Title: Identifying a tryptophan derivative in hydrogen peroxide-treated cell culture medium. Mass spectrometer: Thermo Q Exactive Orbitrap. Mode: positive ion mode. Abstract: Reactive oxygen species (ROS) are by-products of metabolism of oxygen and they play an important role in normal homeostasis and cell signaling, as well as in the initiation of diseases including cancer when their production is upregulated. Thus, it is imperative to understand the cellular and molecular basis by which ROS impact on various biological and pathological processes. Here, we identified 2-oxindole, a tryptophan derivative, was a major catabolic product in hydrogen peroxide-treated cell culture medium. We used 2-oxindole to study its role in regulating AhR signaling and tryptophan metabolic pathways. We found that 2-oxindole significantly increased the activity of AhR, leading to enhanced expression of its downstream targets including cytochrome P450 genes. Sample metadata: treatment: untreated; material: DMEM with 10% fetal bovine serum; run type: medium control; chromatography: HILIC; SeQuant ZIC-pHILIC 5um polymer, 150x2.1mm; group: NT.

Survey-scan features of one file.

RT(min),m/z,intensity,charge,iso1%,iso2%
24.83,719.3011,5.4e4,-,-,-
24.86,128.8471,1.1e5,-,-,-
24.86,274.6610,4.5e4,-,-,-
24.88,538.3740,6.4e4,-,-,-
24.88,132.9645,6.0e4,-,-,-
24.88,378.8781,4.9e4,-,-,-
24.88,279.2521,4.5e4,-,-,-
24.88,226.1941,3.9e4,-,-,-
24.88,97.0765,3.4e4,-,-,-
24.90,312.9065,7.9e4,-,-,-
24.90,353.4235,5.1e4,-,-,-
24.90,396.8642,2.8e4,-,-,-
24.92,403.0294,3.0e4,-,-,-
24.95,212.0320,2.9e5,-,-,-
24.95,358.8789,7.7e4,-,-,-
24.95,252.9149,6.9e4,-,-,-
24.95,270.8839,6.1e4,-,-,-
24.95,186.9116,5.5e4,-,-,-
24.95,310.8760,4.7e4,-,-,-
24.95,121.9660,3.1e4,-,-,-
24.95,106.9517,2.9e4,-,-,-
24.97,268.8923,1.6e5,-,-,-
24.97,296.0505,5.7e4,-,-,-
24.97,250.9322,4.6e4,-,-,-
24.97,290.8831,4.3e4,-,-,-
24.97,226.9037,3.9e4,-,-,-
24.97,74.0854,3.2e4,-,-,-
24.99,308.8846,7.8e4,-,-,-
24.99,204.9123,6.8e4,-,-,-
24.99,286.9271,4.9e4,-,-,-
24.99,356.8961,4.6e4,-,-,-
24.99,252.0244,4.1e4,-,-,-
24.99,334.8638,2.7e4,-,-,-
25.01,164.9201,7.6e4,-,-,-
25.01,123.0554,2.9e4,-,-,-
25.03,234.8507,1.4e5,-,-,-
25.03,296.8231,4.1e4,-,-,-
25.03,338.6653,3.0e4,-,-,-
25.03,204.2257,2.7e4,-,-,-
25.05,202.9208,2.3e5,-,-,-
25.05,175.1185,5.9e4,-,-,-
25.05,164.9295,5.6e4,-,-,-
25.05,228.9503,3.5e4,-,-,-
25.07,203.9549,8.9e4,-,-,-
25.07,347.6706,3.8e4,-,-,-
25.09,600.2821,2.3e5,-,-,-
25.09,186.9434,1.9e5,1,10,15
25.09,162.9286,1.8e5,-,-,-
25.09,120.9723,1.3e5,-,-,-
25.09,180.9633,1.1e5,-,-,-
25.09,583.2749,6.5e4,-,-,-
25.09,136.9495,5.9e4,-,-,-
25.09,185.1266,4.6e4,-,-,-
25.09,112.9800,3.4e4,-,-,-
25.09,150.1120,2.6e4,-,-,-
25.11,206.9425,7.4e4,-,-,-
25.11,235.0794,5.0e4,-,-,-
25.11,142.9477,5.0e4,-,-,-
25.11,142.9383,4.9e4,-,-,-
25.11,236.0718,3.5e4,-,-,-
25.13,140.9712,2.5e5,-,-,-
25.15,128.9268,2.1e5,-,-,-
25.15,137.9836,1.1e5,-,-,-
25.17,128.9274,2.1e5,-,-,-
25.17,128.9804,1.8e5,-,-,-
25.17,122.0064,9.4e4,-,-,-
25.17,96.9577,9.1e4,-,-,-
25.19,139.0500,5.0e4,-,-,-
25.26,406.1880,6.1e4,2,34,-
25.26,212.0395,3.8e4,-,-,-
25.33,84.9118,8.7e4,-,-,-
25.33,124.0412,4.7e4,-,-,-
25.33,86.9092,3.3e4,-,-,-
25.35,250.8909,2.4e5,-,-,-
25.35,141.0507,2.0e5,1,8,9
25.35,290.8832,8.9e4,-,-,-
25.35,312.8910,6.2e4,-,-,-
25.35,334.8729,5.2e4,-,-,-
25.35,198.0003,4.2e4,-,-,-
25.35,356.8547,4.2e4,-,-,-
25.35,396.8733,3.6e4,-,-,-
25.35,542.8562,2.9e4,-,-,-
25.35,284.8664,2.9e4,-,-,-
25.38,184.9196,2.6e5,-,-,-
25.38,218.8948,4.5e4,-,-,-
25.40,306.8570,5.2e4,-,-,-
25.40,350.8468,4.0e4,-,-,-
25.40,202.9174,3.6e4,-,-,-
25.42,266.8647,1.6e5,-,-,-
25.42,328.8649,4.1e4,-,-,-
25.42,178.9024,4.0e4,-,-,-
25.45,200.8933,2.8e5,-,-,-
25.45,322.8309,5.0e4,-,-,-
25.45,428.8210,2.9e4,-,-,-
25.45,366.8206,2.8e4,-,-,-
25.45,202.8914,2.7e4,-,-,-
25.47,282.8385,1.8e5,-,-,-
25.47,344.8388,5.6e4,-,-,-
25.47,284.8366,3.3e4,-,-,-
25.50,122.9456,6.0e4,-,-,-
